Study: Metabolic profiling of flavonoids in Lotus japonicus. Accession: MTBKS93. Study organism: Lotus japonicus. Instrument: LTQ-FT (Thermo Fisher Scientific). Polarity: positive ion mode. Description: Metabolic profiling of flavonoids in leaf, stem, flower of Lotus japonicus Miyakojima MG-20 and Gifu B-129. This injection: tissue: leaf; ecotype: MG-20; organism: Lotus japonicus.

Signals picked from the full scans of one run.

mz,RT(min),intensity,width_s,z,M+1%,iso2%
294.2612,28.40,2.2e4,21,-,-,-
300.2039,28.40,1.8e4,8,-,-,-
295.2684,28.42,6.6e4,22,-,-,-
305.1583,28.42,2.8e4,21,-,-,-
272.1924,28.44,5.6e4,7,1,10,-
250.2104,28.44,4.7e4,9,-,-,-
1134.5658,28.44,2.8e4,11,-,-,-
484.9476,28.44,1.6e4,7,3,60,-
422.1974,28.45,5.6e4,9,1,18,-
471.6484,28.45,3.1e4,9,2,30,-
1134.3162,28.45,2.2e4,14,2,85,-
1008.5052,28.45,1.6e4,6,-,-,-
252.2179,28.47,9.2e4,10,-,-,-
505.3634,28.47,4.6e4,97,-,-,-
284.2079,28.47,4.1e4,8,-,-,-
471.6453,28.47,3.9e4,8,2,31,-
300.2028,28.47,2.4e4,10,-,-,-
965.2713,28.47,1.9e4,8,1,45,-
471.6383,28.47,1.5e4,8,2,41,-
1008.8367,28.50,1.8e4,10,-,-,-
1008.7258,28.50,1.6e4,9,-,-,-
633.1459,28.51,2.4e4,7,1,24,-
280.0826,28.56,4.4e4,5,-,-,-
681.1697,28.56,2.4e4,8,1,47,-
284.2079,28.58,4.3e4,14,-,-,-
867.2220,28.59,6.4e4,8,1,34,-
252.2179,28.61,8.6e4,6,-,-,-
260.0452,28.61,2.3e4,13,-,-,-
624.2543,28.62,3.6e4,9,1,28,-
765.1657,28.62,3.1e4,9,1,39,-
534.0480,28.62,2.8e4,13,-,-,-
783.1152,28.62,2.6e4,9,1,40,52
849.3491,28.62,2.4e4,14,-,-,-
515.1335,28.62,2.3e4,9,2,46,-
1134.4413,28.62,2.2e4,4,-,-,-
395.1010,28.62,1.5e4,8,-,-,-
535.0560,28.64,8.1e4,11,1,19,-
500.1098,28.64,7.1e4,9,2,55,-
380.0774,28.64,6.2e4,10,2,35,-
263.0536,28.64,5.6e4,7,-,-,-
620.1423,28.64,3.4e4,9,2,67,-
525.1008,28.64,3.0e4,12,-,-,-
759.1485,28.64,2.5e4,11,1,31,-
635.1660,28.64,2.3e4,7,2,61,-
775.1213,28.64,1.5e4,9,-,-,-
543.0501,28.65,9.7e4,11,1,22,63
503.1183,28.65,4.0e4,10,1,25,-
547.0459,28.65,3.9e4,11,1,20,-
280.5586,28.65,2.6e4,11,2,24,-
376.0340,28.65,2.3e4,79,-,-,-
999.2144,28.65,2.1e4,9,1,57,-
344.0121,28.65,2.0e4,15,-,-,-
258.0983,28.65,1.5e4,10,-,-,-
250.2104,28.67,4.8e4,16,-,-,-
505.0944,28.67,2.4e4,12,-,-,-
607.2052,28.67,1.8e4,8,-,-,-
326.0629,28.67,1.6e4,12,-,-,-
423.1815,28.69,6.2e4,10,1,16,-
930.4524,28.69,2.5e4,16,2,86,-
385.0390,28.69,2.4e4,15,-,-,-
856.2922,28.70,6.8e4,6,1,35,-
272.1924,28.72,5.7e4,6,-,-,-
445.1635,28.72,3.4e4,8,-,-,-
581.1530,28.75,1.6e4,7,-,-,-
638.1534,28.77,1.5e4,5,-,-,-
250.2104,28.78,4.9e4,10,1,9,-
1019.2718,28.78,2.6e4,6,1,50,-
845.2404,28.80,9.6e4,8,1,39,-
518.1208,28.80,2.8e4,8,2,50,-
378.0311,28.80,2.4e4,25,1,24,34
252.4101,28.80,1.9e4,6,-,-,-
376.0342,28.81,2.5e4,17,-,-,-
252.2179,28.83,9.6e4,13,-,-,-
378.6118,28.83,9.1e4,7,2,29,-
776.1968,28.83,4.4e4,6,2,81,-
815.2293,28.83,2.0e4,10,-,-,-
1134.6932,28.83,2.0e4,10,-,-,-
779.1812,28.83,1.8e4,9,-,-,-
433.1149,28.83,1.7e4,7,-,-,-
447.1014,28.83,1.5e4,6,-,-,-
439.1151,28.84,3.4e4,7,-,-,-
430.5851,28.84,2.5e4,7,-,-,-
456.2097,28.86,5.3e4,10,1,24,-
461.1651,28.86,3.6e4,9,1,20,-
339.0937,28.86,2.4e4,9,-,-,-
439.1831,28.89,2.3e4,9,-,-,-
856.2928,28.90,2.6e4,7,1,45,-
374.1463,28.95,7.0e4,8,1,18,9
379.1018,28.95,4.1e4,8,1,17,-
765.2981,28.95,1.5e4,5,-,-,-
495.1229,28.95,1.5e4,10,-,-,-
250.2104,28.97,4.8e4,10,-,-,-
305.1583,28.97,3.0e4,15,-,-,-
271.1858,28.97,2.5e4,7,-,-,-
790.4269,28.97,2.1e4,8,1,49,-
760.3435,28.97,2.0e4,7,-,-,-
300.2030,28.98,2.4e4,9,-,-,-
1165.4074,28.98,1.7e4,8,-,-,-
1160.4547,28.98,1.5e4,5,-,-,-
284.2080,29.00,4.4e4,17,-,-,-
252.4094,29.00,4.1e4,7,3,49,-
591.1874,29.00,3.8e4,8,2,60,-
969.2988,29.00,2.5e4,6,2,79,-
378.0312,29.00,2.3e4,9,-,-,-
603.1707,29.00,2.0e4,7,2,54,-
252.4074,29.00,1.9e4,6,3,48,-
256.1765,29.01,1.6e4,49,-,-,-
379.1142,29.03,8.9e4,9,2,25,-
378.6079,29.03,6.2e4,9,2,37,-
305.1584,29.03,3.5e4,4,-,-,-
784.1849,29.03,3.2e4,9,2,98,-
1154.3111,29.03,2.7e4,8,2,102,-
595.1699,29.03,2.3e4,8,-,-,-
389.6041,29.03,1.9e4,10,-,-,-
599.1738,29.03,1.7e4,9,2,52,-
433.1154,29.04,3.4e4,9,1,27,-
802.2834,29.04,2.5e4,9,1,45,-
758.1830,29.04,1.7e4,9,1,32,-
284.2080,29.06,5.3e4,13,-,-,-
261.1320,29.06,3.8e4,16,-,-,-
422.1979,29.06,2.3e4,7,-,-,-
865.1451,29.06,1.9e4,10,1,36,47
439.1154,29.07,4.2e4,12,2,42,-
328.2344,29.07,3.8e4,88,-,-,-
788.1824,29.07,3.3e4,8,2,86,-
801.1896,29.07,3.3e4,11,1,39,-
426.5881,29.07,2.8e4,13,-,-,-
418.6019,29.09,5.0e4,13,2,45,-
267.2370,29.09,2.9e4,4,-,-,-
376.0342,29.09,2.6e4,37,-,-,-
392.1934,29.09,1.5e4,8,-,-,-
295.2685,29.11,7.9e4,16,-,-,-
427.2685,29.11,1.6e4,6,-,-,-
305.1583,29.12,2.8e4,29,-,-,-
505.3636,29.14,5.6e4,99,1,31,-
528.2804,29.14,1.9e4,7,-,-,-
943.2902,29.14,1.7e4,8,-,-,-
815.2287,29.17,2.2e4,7,1,39,-
394.1513,29.18,2.6e4,7,-,-,-
573.2318,29.20,2.9e4,9,1,33,-
578.1871,29.20,2.4e4,7,-,-,-
556.2052,29.20,2.0e4,6,-,-,-
561.1968,29.20,1.8e4,7,-,-,-
556.2416,29.20,1.6e4,7,-,-,-
250.2103,29.22,4.7e4,9,-,-,-
521.2041,29.22,4.3e4,9,1,28,-
267.2369,29.26,2.5e4,5,-,-,-
295.2684,29.30,7.2e4,16,-,-,-
261.1320,29.30,2.8e4,7,-,-,-
443.1347,29.30,1.8e4,8,2,29,-
443.1377,29.30,1.6e4,4,2,31,-
903.2935,29.31,5.4e4,8,1,41,15
462.6098,29.31,3.8e4,8,2,53,-
474.5932,29.31,2.3e4,7,2,34,-
743.2069,29.33,9.6e4,8,1,36,-
252.2179,29.34,8.3e4,5,-,-,-
261.1319,29.36,3.1e4,5,-,-,-
250.2104,29.37,4.3e4,5,-,-,-
284.2079,29.37,4.0e4,8,1,19,-
943.2885,29.39,1.7e4,9,-,-,-
610.2200,29.40,1.6e4,9,-,-,-
453.2116,29.40,1.6e4,9,-,-,-
365.1570,29.42,3.6e4,10,-,-,-
415.2555,29.44,3.9e4,11,1,26,-
348.1304,29.44,3.7e4,9,-,-,-
271.1849,29.44,1.7e4,4,-,-,-
370.1124,29.45,3.0e4,9,-,-,-
870.2712,29.47,1.6e4,8,1,32,-
573.2319,29.48,2.7e4,9,1,28,-
556.2052,29.48,2.0e4,9,1,30,-
578.1873,29.50,2.4e4,9,1,28,-
271.1853,29.50,2.0e4,5,-,-,-
394.1513,29.50,1.7e4,8,-,-,-
284.2079,29.54,3.8e4,8,-,-,-
250.2104,29.56,4.8e4,13,-,-,-
387.2031,29.60,4.2e4,12,1,17,-
345.1459,29.60,1.8e4,7,-,-,-
603.2427,29.61,2.2e4,9,1,34,-
475.5918,29.61,1.5e4,8,1,42,-
903.2935,29.62,9.2e4,9,1,44,12
462.6099,29.62,4.8e4,9,2,57,-
443.1347,29.62,2.6e4,8,2,37,-
474.5932,29.62,2.2e4,10,2,37,-
424.1622,29.62,1.5e4,8,-,-,-
252.2179,29.64,8.8e4,22,-,-,-
272.1924,29.64,6.1e4,21,-,-,-
271.1855,29.64,2.4e4,22,-,-,-
1082.6144,29.65,5.5e4,8,3,181,-
928.6710,29.65,4.7e4,8,-,-,-
928.5278,29.67,6.0e4,8,-,-,-
1082.4471,29.67,4.0e4,7,3,176,-
928.8138,29.67,3.5e4,7,-,-,-
928.3846,29.69,6.3e4,7,-,-,-
928.2417,29.69,5.3e4,9,1,16,-
928.0988,29.69,3.6e4,9,1,70,-
250.2104,29.70,4.3e4,8,-,-,-
261.1319,29.70,3.1e4,14,-,-,-
927.9555,29.70,2.7e4,7,1,61,-
284.2079,29.72,3.9e4,10,-,-,-
851.2266,29.75,7.6e4,7,1,41,11
